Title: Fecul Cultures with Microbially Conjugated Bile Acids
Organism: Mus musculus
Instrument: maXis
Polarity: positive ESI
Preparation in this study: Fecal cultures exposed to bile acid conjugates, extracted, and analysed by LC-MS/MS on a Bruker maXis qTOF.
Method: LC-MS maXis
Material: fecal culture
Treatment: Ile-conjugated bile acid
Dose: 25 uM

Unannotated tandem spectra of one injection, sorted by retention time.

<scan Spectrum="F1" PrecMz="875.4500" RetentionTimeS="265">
<mass>872.469 812.914 715.345 679.374 670.314 657.328 656.347 656.313 643.811 579.254 490.740 463.252 427.259 383.222 357.220 314.209 301.193 300.190 245.128 244.129 229.152 147.080</mass>
<abundance>6 8 6 7 5 12 7 8 5 6 6 17 5 5 9 5 12 19 6 100 21 8</abundance>
</scan>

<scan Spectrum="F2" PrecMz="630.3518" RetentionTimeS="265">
<mass>230.155 229.152 215.100 187.106 150.057</mass>
<abundance>14 100 5 12 2</abundance>
</scan>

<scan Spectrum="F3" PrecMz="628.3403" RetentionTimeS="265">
<mass>439.288 230.154 229.152 227.102 215.101 187.105</mass>
<abundance>2 11 100 2 5 12</abundance>
</scan>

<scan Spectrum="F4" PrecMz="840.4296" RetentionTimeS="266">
<mass>613.280 612.279 595.246 584.284 515.216 514.208 513.207 496.177 427.241 426.197 351.150 350.145 328.219 322.153 263.136 245.110 244.121 231.157 230.157 229.149 159.090 136.074</mass>
<abundance>18 51 6 16 7 44 100 5 5 10 18 87 19 33 7 7 8 6 12 86 16 6</abundance>
</scan>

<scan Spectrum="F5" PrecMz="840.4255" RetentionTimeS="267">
<mass>840.430 613.284 612.276 585.294 584.286 515.215 514.210 513.207 496.178 468.191 426.189 352.159 351.150 350.146 328.218 323.154 322.151 286.153 235.139 230.156 229.152 159.088</mass>
<abundance>8 17 31 5 14 7 26 80 7 6 5 4 23 100 11 9 41 4 7 14 69 7</abundance>
</scan>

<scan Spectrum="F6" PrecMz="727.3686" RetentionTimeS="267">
<mass>655.337 652.332 601.252 539.241 454.245 446.235 445.250 298.204 289.107 280.132 279.131 261.116 233.115 230.110 229.154 211.143 195.107 185.126 182.075 157.128 137.053 86.094</mass>
<abundance>5 3 4 19 3 3 5 3 3 22 100 6 3 3 11 9 3 4 5 3 3 5</abundance>
</scan>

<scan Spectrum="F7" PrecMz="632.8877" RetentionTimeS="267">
<mass>230.155 229.153 215.100 187.106</mass>
<abundance>17 100 5 14</abundance>
</scan>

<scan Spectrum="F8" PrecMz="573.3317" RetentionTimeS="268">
<mass>479.257 461.289 251.147 230.156 229.152 229.115 201.122 183.147 110.070</mass>
<abundance>3 2 2 12 100 6 9 4 3</abundance>
</scan>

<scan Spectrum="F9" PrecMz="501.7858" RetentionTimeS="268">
<mass>399.197 384.228 383.226 376.240 367.236 270.167 261.125 245.125 234.126 229.154 217.133 214.161 213.156 185.164 171.109 155.117 155.075 136.075 127.087 120.077 100.073 98.059</mass>
<abundance>13 11 43 9 7 10 6 16 8 100 24 15 40 61 7 6 10 23 7 22 7 7</abundance>
</scan>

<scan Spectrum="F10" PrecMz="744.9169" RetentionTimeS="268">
<mass>742.447 686.392 625.389 607.308 551.295 550.281 530.297 523.286 512.282 441.306 438.195 437.199 411.205 410.200 409.212 338.137 310.206 302.154 230.156 229.154 202.065 169.131</mass>
<abundance>37 7 12 13 14 37 10 6 8 15 8 62 6 7 15 17 5 5 13 100 5 11</abundance>
</scan>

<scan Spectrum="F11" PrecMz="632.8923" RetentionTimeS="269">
<mass>230.156 229.152 215.100 187.105</mass>
<abundance>15 100 5 13</abundance>
</scan>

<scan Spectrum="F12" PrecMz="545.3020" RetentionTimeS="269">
<mass>463.255 435.256 399.199 384.228 383.226 301.190 300.190 287.176 286.175 263.132 255.167 252.133 245.128 230.156 229.152 217.130 202.120 201.120 183.148 173.127 155.080 136.076</mass>
<abundance>6 6 14 28 76 10 63 6 20 9 7 9 26 11 100 6 13 75 8 72 7 8</abundance>
</scan>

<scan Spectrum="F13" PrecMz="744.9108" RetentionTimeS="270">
<mass>742.455 687.404 686.400 625.377 607.303 551.286 550.291 531.300 530.299 522.288 438.204 437.201 410.209 409.205 338.130 310.210 244.128 230.156 229.153 197.130 183.145 169.132</mass>
<abundance>4 3 8 3 10 7 26 5 5 4 8 43 4 13 12 4 2 13 100 3 3 13</abundance>
</scan>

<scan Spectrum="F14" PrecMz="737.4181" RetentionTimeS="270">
<mass>737.423 429.231 401.235 331.164 330.163 312.157 263.141 231.159 230.156 229.152 215.138 187.142</mass>
<abundance>5 3 2 4 9 3 6 5 13 100 11 7</abundance>
</scan>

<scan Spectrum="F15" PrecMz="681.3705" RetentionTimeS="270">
<mass>567.357 560.237 553.849 548.350 511.315 445.196 441.303 360.192 342.235 316.150 231.168 230.154 229.154 217.079 213.159 211.144 190.096 187.111 185.165 183.145 145.097 86.096</mass>
<abundance>3 3 2 2 3 2 8 5 2 4 14 16 100 13 5 3 2 3 9 5 2 4</abundance>
</scan>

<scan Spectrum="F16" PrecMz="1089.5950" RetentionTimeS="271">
<mass>1089.601 861.462 791.427 790.416 708.379 707.376 679.384 629.359 628.348 627.348 560.316 532.319 464.257 463.256 435.261 399.207 384.234 383.230 300.194 286.175 245.131 229.154</mass>
<abundance>100 4 11 19 12 24 5 5 32 85 7 4 5 10 4 7 26 98 11 4 4 7</abundance>
</scan>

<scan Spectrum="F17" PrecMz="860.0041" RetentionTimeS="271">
<mass>859.997 800.961 730.950 647.297 624.336 568.317 567.316 550.295 497.317 496.309 443.320 441.307 437.199 421.204 324.219 322.139 300.190 258.107 244.127 231.165 215.139 197.126</mass>
<abundance>100 11 11 21 13 14 37 11 11 35 11 53 15 16 11 11 10 37 16 29 11 10</abundance>
</scan>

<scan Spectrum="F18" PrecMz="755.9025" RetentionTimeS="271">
<mass>753.193 711.390 686.413 625.368 624.877 609.314 607.315 551.273 550.287 530.303 527.319 437.203 409.203 361.209 360.195 338.134 329.150 302.151 230.158 229.154 215.133 115.087</mass>
<abundance>4 4 6 6 5 4 5 4 13 9 5 24 5 6 4 11 4 8 7 100 6 4</abundance>
</scan>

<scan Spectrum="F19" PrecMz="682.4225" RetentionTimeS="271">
<mass>475.921 447.275 441.309 437.214 429.979 415.266 360.196 339.236 324.171 316.153 313.087 270.172 231.169 230.154 229.151 213.158 211.142 189.085 187.105 185.160 129.098 86.093</mass>
<abundance>5 5 15 5 7 5 8 5 7 10 5 6 23 13 100 13 6 10 8 14 5 11</abundance>
</scan>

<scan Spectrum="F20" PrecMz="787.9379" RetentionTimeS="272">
<mass>787.948 729.047 722.904 690.449 615.321 552.370 531.276 530.276 512.275 502.288 439.291 431.207 409.209 399.199 326.169 316.190 316.146 271.155 230.155 229.151 215.135 187.138</mass>
<abundance>5 3 3 2 3 3 2 8 4 3 7 8 3 2 3 3 4 3 11 100 10 21</abundance>
</scan>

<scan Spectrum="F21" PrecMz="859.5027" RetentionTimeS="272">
<mass>859.504 851.501 851.014 820.462 801.484 800.958 731.451 730.956 624.334 568.307 567.316 550.291 496.311 455.229 454.226 442.306 441.306 437.199 258.107 244.130 231.167 230.111</mass>
<abundance>100 8 7 5 8 6 9 13 8 5 19 12 5 5 18 8 26 12 32 5 15 7</abundance>
</scan>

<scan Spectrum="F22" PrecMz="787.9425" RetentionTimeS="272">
<mass>787.942 512.261 502.284 445.185 439.288 431.202 343.248 317.184 316.184 296.195 230.156 229.152 215.134 188.145 187.142</mass>
<abundance>8 3 2 2 4 2 2 3 5 2 12 100 13 4 11</abundance>
</scan>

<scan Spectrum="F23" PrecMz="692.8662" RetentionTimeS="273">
<mass>676.375 638.349 583.332 466.263 465.247 455.270 438.254 395.212 394.212 318.180 296.143 295.142 268.159 267.147 262.156 245.110 229.149 228.132 200.140 195.102 121.081 120.075</mass>
<abundance>14 8 6 8 29 6 7 25 66 11 32 100 5 52 5 42 18 14 14 5 5 7</abundance>
</scan>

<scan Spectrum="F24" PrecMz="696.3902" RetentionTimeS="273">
<mass>638.338 584.319 583.316 472.281 466.253 465.246 455.266 394.210 296.199 296.142 295.143 268.154 267.147 246.118 245.111 229.155 228.133 227.100 215.141 200.139 120.081 101.068</mass>
<abundance>5 13 26 6 7 6 6 22 4 10 20 5 22 16 100 11 14 5 4 34 10 4</abundance>
</scan>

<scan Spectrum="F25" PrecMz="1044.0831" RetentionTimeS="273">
<mass>1013.060 926.492 830.407 829.444 828.438 827.428 584.317 583.333 543.251 535.316 486.255 374.154 373.173 247.123 246.117 245.112 227.125 161.086 107.965</mass>
<abundance>3 3 2 4 15 32 2 9 2 3 2 2 10 4 7 100 2 3 2</abundance>
</scan>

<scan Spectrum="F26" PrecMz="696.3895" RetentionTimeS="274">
<mass>638.347 584.331 583.321 472.289 455.260 427.280 395.217 394.208 342.181 325.182 296.143 295.141 267.146 246.114 245.111 230.157 229.150 228.130 200.137 197.124 120.080</mass>
<abundance>3 6 19 3 6 2 2 5 5 2 4 9 9 7 100 2 7 12 27 3 2</abundance>
</scan>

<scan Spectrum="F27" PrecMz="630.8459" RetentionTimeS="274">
<mass>524.311 518.221 478.281 461.288 345.145 292.131 231.164 230.157 229.154 216.105 215.101 187.107 183.151 136.074 110.075</mass>
<abundance>2 2 3 3 2 6 9 13 100 2 9 22 4 4 2</abundance>
</scan>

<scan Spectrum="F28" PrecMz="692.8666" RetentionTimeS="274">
<mass>584.328 583.324 473.274 472.287 465.248 460.746 455.261 427.263 395.213 394.207 355.164 342.182 296.140 295.143 267.147 246.114 245.111 242.149 229.151 228.134 200.137 120.078</mass>
<abundance>5 24 4 4 8 4 14 5 5 19 5 9 6 18 10 12 100 5 8 17 33 4</abundance>
</scan>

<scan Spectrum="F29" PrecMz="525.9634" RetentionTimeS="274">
<mass>524.236 431.216 399.187 316.192 269.114 230.159 229.153 217.124 217.074 216.141 215.139 201.122 189.088 188.139 187.143 187.113 183.153 171.113 110.070 104.050 101.065 86.098</mass>
<abundance>4 4 4 7 4 10 100 5 4 8 25 5 5 10 73 5 4 4 10 4 6 4</abundance>
</scan>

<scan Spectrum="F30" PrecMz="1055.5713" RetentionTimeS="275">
<mass>1053.565 1052.543 1032.599 1009.439 969.520 969.041 905.467 904.485 829.445 828.426 827.422 775.366 647.307 636.354 583.298 373.173 323.143 322.143 247.109 246.121 245.112 228.135</mass>
<abundance>3 13 4 4 5 4 4 3 5 14 21 4 11 3 5 10 5 8 4 9 100 5</abundance>
</scan>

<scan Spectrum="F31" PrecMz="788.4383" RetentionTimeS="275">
<mass>788.436 530.277 512.265 502.291 439.289 431.211 316.182 230.155 229.152 215.135 188.145 187.141</mass>
<abundance>10 5 2 3 4 6 6 12 100 16 2 21</abundance>
</scan>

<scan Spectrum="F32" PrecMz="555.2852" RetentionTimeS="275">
<mass>548.266 542.265 473.238 471.219 443.227 374.170 327.168 326.164 322.183 316.166 298.175 247.140 246.130 245.124 227.100 223.105 220.152 219.144 217.132 199.101 121.082 120.079</mass>
<abundance>7 13 18 27 9 8 9 22 8 11 6 33 7 14 27 87 9 23 14 7 7 100</abundance>
</scan>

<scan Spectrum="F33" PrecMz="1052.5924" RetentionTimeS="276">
<mass>1049.849 1044.081 1043.579 905.492 905.437 829.436 828.433 827.438 788.914 709.382 659.330 647.311 589.297 588.307 583.335 535.321 453.197 373.170 322.139 247.112 246.110 245.112</mass>
<abundance>5 6 5 5 11 6 30 34 5 13 6 13 9 12 6 10 5 8 13 6 13 100</abundance>
</scan>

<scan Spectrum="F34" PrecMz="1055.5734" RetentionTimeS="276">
<mass>1055.570 1053.546 1052.532 1032.603 926.497 906.428 905.442 904.443 828.421 827.424 709.360 647.302 589.305 588.294 453.194 374.162 373.162 344.177 322.139 246.110 245.112 229.152</mass>
<abundance>15 100 95 7 10 7 6 8 16 41 10 35 14 23 7 7 8 8 17 10 92 9</abundance>
</scan>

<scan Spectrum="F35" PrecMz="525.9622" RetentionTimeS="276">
<mass>465.252 395.214 394.207 344.178 316.167 295.136 267.148 245.123 230.150 229.151 229.116 227.098 217.132 217.084 215.137 199.103 187.142 183.113 171.108 120.081 118.084 110.070</mass>
<abundance>13 11 14 48 17 28 30 20 20 75 13 47 25 12 22 15 100 13 8 18 8 9</abundance>
</scan>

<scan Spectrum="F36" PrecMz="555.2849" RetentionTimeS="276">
<mass>542.264 472.240 471.220 445.240 327.174 326.169 322.174 318.180 298.173 247.144 245.129 228.106 227.102 225.110 224.110 223.107 220.155 219.149 217.130 169.095 121.083 120.080</mass>
<abundance>9 4 13 8 5 27 5 7 7 26 14 5 37 5 7 66 6 29 16 6 8 100</abundance>
</scan>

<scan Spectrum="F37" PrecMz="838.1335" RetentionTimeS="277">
<mass>827.427 783.052 751.389 682.407 654.372 654.337 653.363 635.344 624.373 585.319 584.337 583.318 455.264 453.247 373.173 342.180 340.157 247.114 246.114 245.112 242.147 229.149</mass>
<abundance>7 3 3 3 4 4 17 4 6 3 5 27 3 3 4 7 3 3 11 100 3 3</abundance>
</scan>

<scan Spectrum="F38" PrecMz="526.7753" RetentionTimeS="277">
<mass>465.249 394.209 392.190 345.176 344.177 318.178 296.144 295.141 268.157 267.147 245.124 229.153 229.114 227.099 217.131 215.133 199.104 187.140 169.096 120.079 118.085 110.070</mass>
<abundance>19 30 10 19 100 17 16 56 9 63 14 24 24 53 21 29 19 26 9 67 15 9</abundance>
</scan>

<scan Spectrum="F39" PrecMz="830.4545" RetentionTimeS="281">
<mass>810.431 809.417 648.309 647.302 624.381 615.806 615.306 584.330 583.326 581.324 580.834 529.272 473.207 342.174 326.168 323.147 322.144 229.150 228.133 227.100 200.138 175.106</mass>
<abundance>15 28 26 44 12 19 16 27 51 12 26 17 17 12 28 22 82 12 100 14 53 74</abundance>
</scan>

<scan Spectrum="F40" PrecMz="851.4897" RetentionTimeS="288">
<mass>808.011 742.455 735.907 607.305 551.287 550.285 455.242 445.247 443.312 442.304 441.305 437.197 409.208 367.232 324.227 232.174 231.167 228.135 211.142 183.147 169.133 86.093</mass>
<abundance>8 9 8 19 10 65 8 9 8 19 80 59 29 12 17 10 100 14 25 21 12 14</abundance>
</scan>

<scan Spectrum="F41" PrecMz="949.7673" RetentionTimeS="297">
<mass>934.527 880.528 865.436 828.419 827.427 620.358 584.321 583.323 463.255 455.263 409.249 401.181 342.180 340.166 300.189 280.077 279.109 246.115 245.112 209.092 123.084 86.097</mass>
<abundance>5 3 3 11 5 3 9 18 8 4 6 3 3 5 3 3 3 11 100 3 3 5</abundance>
</scan>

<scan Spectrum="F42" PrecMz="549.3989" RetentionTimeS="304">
<mass>549.403 531.392 506.340 505.281 496.358 426.295 339.272 307.184 293.141 229.169 223.142 211.092 175.118 158.090 157.107 148.061 144.119 133.026 128.067 107.080 84.078 81.041</mass>
<abundance>100 7 3 3 4 3 2 3 3 3 3 3 11 7 3 3 3 3 4 3 3 3</abundance>
</scan>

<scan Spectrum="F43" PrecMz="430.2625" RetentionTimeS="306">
<mass>430.257 421.161 406.168 372.256 354.247 293.184 271.168 252.141 248.163 247.174 239.117 236.157 225.123 223.140 206.103 197.155 197.128 188.114 187.114 157.098 147.116 125.093</mass>
<abundance>100 19 15 18 23 22 18 17 17 15 15 15 16 18 17 15 22 24 15 39 24 15</abundance>
</scan>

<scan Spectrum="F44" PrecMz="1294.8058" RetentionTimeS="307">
<mass>893.498 890.537 889.537 888.533 838.547 837.539 836.535 835.531 832.581 831.580 830.579 814.551 813.543 487.221 482.315 482.262 447.269 429.259 425.302 424.300</mass>
<abundance>6 6 5 7 3 9 46 100 4 9 8 3 3 4 2 5 2 8 4 10</abundance>
</scan>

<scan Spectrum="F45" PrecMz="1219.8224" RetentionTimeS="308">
<mass>816.559 815.554 814.554 813.549 796.543 795.542 408.280 407.279 390.270 389.266 372.259 371.256 354.250 353.245 335.234</mass>
<abundance>3 13 53 100 5 10 2 11 19 77 3 14 7 30 4</abundance>
</scan>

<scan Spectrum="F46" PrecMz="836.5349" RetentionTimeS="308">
<mass>836.537 448.276 447.271 431.266 430.263 429.260 390.271 389.266 354.249 353.246</mass>
<abundance>4 8 29 4 29 100 3 3 2 4</abundance>
</scan>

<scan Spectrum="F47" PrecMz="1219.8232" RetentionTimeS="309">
<mass>816.557 815.552 814.551 813.547 796.542 795.537 408.280 407.277 391.274 390.269 389.267 372.259 371.256 354.249 353.246 335.236</mass>
<abundance>2 15 56 100 7 9 4 15 3 22 87 5 17 9 40 4</abundance>
</scan>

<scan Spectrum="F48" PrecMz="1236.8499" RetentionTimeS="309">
<mass>835.539 832.588 831.586 830.583 815.560 814.561 813.555 429.259 426.315 425.309 424.306 407.279 390.270 389.268 371.257 353.249</mass>
<abundance>7 4 16 27 4 16 28 3 3 25 100 5 2 10 2 4</abundance>
</scan>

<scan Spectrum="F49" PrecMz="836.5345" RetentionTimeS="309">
<mass>836.539 448.275 447.270 431.263 430.263 429.259 389.270 354.250 353.248</mass>
<abundance>3 7 25 5 28 100 2 3 3</abundance>
</scan>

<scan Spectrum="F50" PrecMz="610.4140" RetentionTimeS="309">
<mass>407.279 391.281 390.275 389.267 373.267 372.260 371.256 355.246 354.250 353.246 336.237 335.235 317.217 297.188 285.193 272.169 271.167 253.160 245.151 227.141 209.132 193.125</mass>
<abundance>3 4 16 65 4 11 69 3 28 100 15 30 5 4 3 5 24 4 11 4 3 4</abundance>
</scan>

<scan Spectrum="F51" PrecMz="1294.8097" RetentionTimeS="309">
<mass>893.499 891.530 890.545 889.537 888.541 838.537 837.544 836.537 835.533 832.584 831.580 830.577 813.551 487.219 482.261 447.271 430.266 429.263 425.308 424.307</mass>
<abundance>5 2 4 6 10 2 13 50 100 4 8 8 4 4 3 3 3 12 5 12</abundance>
</scan>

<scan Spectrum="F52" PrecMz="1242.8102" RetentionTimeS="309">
<mass>837.538 836.537 835.534 833.589 832.595 831.584 816.558 815.558 814.557 813.563 448.276 447.270 431.271 430.263 429.259 427.314 426.311 425.306 424.306 407.280 389.269 353.247</mass>
<abundance>16 53 100 5 3 8 3 9 6 3 4 16 4 10 44 3 7 25 24 3 5 3</abundance>
</scan>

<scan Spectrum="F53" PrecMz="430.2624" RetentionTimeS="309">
<mass>430.268 353.251 325.261 271.170 259.163 245.152 239.177 229.152 219.162 211.149 209.118 199.058 185.133 169.098 163.145 158.986 143.087 140.066 137.027 135.117 105.070 97.060</mass>
<abundance>100 11 13 13 12 13 14 11 13 14 12 11 12 12 12 11 13 11 12 12 23 13</abundance>
</scan>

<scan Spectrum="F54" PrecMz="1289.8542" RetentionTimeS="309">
<mass>1234.012 1217.640 946.780 888.530 885.599 884.570 879.500 836.530 835.531 832.587 831.577 830.580 814.570 814.521 813.555 520.762 477.312 447.271 429.260 426.308 425.309 424.304</mass>
<abundance>6 6 8 17 6 5 5 8 85 18 90 100 16 6 32 5 4 9 17 7 23 93</abundance>
</scan>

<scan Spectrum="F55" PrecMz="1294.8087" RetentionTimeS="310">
<mass>1117.068 939.322 893.492 891.550 890.555 889.544 888.543 838.560 837.545 836.544 835.535 832.584 831.588 830.577 814.548 487.215 482.269 447.275 430.272 429.263 424.305 102.062</mass>
<abundance>3 2 15 3 6 7 8 4 16 43 100 3 5 9 2 6 6 2 3 11 8 2</abundance>
</scan>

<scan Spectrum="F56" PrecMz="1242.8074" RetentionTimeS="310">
<mass>970.903 838.523 837.533 836.529 835.526 832.586 831.576 830.552 814.552 448.266 447.273 431.258 430.269 429.252 426.309 425.291 424.297 408.279 407.270 390.279 353.249 86.102</mass>
<abundance>5 5 23 63 100 9 5 6 8 6 17 9 27 87 11 16 19 10 8 5 6 6</abundance>
</scan>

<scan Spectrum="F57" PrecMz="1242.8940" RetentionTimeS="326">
<mass>839.562 836.611 835.610 834.607 820.589 819.587 818.583 817.580 800.571 799.568 431.275 428.326 427.321 426.318 391.279 374.272 373.271 355.262</mass>
<abundance>7 7 29 54 3 15 54 100 2 4 2 3 24 90 3 3 14 4</abundance>
</scan>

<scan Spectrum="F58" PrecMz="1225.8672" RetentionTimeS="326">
<mass>820.581 819.579 818.577 817.573 800.566 799.563 781.548 391.279 375.274 374.270 373.269 356.261 355.258</mass>
<abundance>3 14 55 100 7 11 3 8 2 15 60 3 16</abundance>
</scan>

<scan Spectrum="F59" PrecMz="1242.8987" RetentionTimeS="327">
<mass>839.571 836.618 835.616 834.613 820.596 819.591 818.588 817.585 800.576 799.575 431.277 428.327 427.324 426.321 391.283 374.276 373.273 355.262</mass>
<abundance>7 7 24 46 3 14 59 100 2 4 3 4 26 99 4 3 16 5</abundance>
</scan>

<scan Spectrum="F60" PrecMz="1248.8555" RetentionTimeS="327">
<mass>842.573 841.565 840.561 839.560 837.611 836.608 835.605 834.604 820.590 819.582 818.585 817.575 449.288 432.276 431.273 428.323 427.320 426.318 374.275 373.271 356.263 355.260</mass>
<abundance>3 16 55 100 8 11 12 6 10 25 30 12 4 11 39 9 33 34 6 11 4 3</abundance>
</scan>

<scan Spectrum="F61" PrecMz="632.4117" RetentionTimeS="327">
<mass>632.416 623.401 483.254 465.244 447.227 432.270 431.279 428.274 420.263 410.247 375.276 374.273 373.271 357.266 356.268 355.259 337.258 319.245 245.150 223.093 217.124 159.119</mass>
<abundance>5 5 5 8 4 4 15 4 3 5 4 10 31 7 29 100 4 4 4 7 4 5</abundance>
</scan>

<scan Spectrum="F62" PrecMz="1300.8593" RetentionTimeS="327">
<mass>898.505 897.516 894.590 893.583 892.572 842.564 841.570 840.566 839.564 489.236 484.322 484.281 483.335 431.277</mass>
<abundance>2 15 3 4 8 4 12 39 100 10 3 2 2 6</abundance>
</scan>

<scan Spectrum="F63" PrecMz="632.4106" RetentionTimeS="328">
<mass>623.903 614.909 465.252 447.244 432.289 431.274 428.778 428.260 419.766 375.279 374.284 373.271 359.179 356.260 355.260 355.214 313.208 271.112 247.164 245.150 225.076 223.093</mass>
<abundance>3 3 15 6 10 15 4 3 3 6 16 50 3 19 100 4 4 4 4 4 4 3</abundance>
</scan>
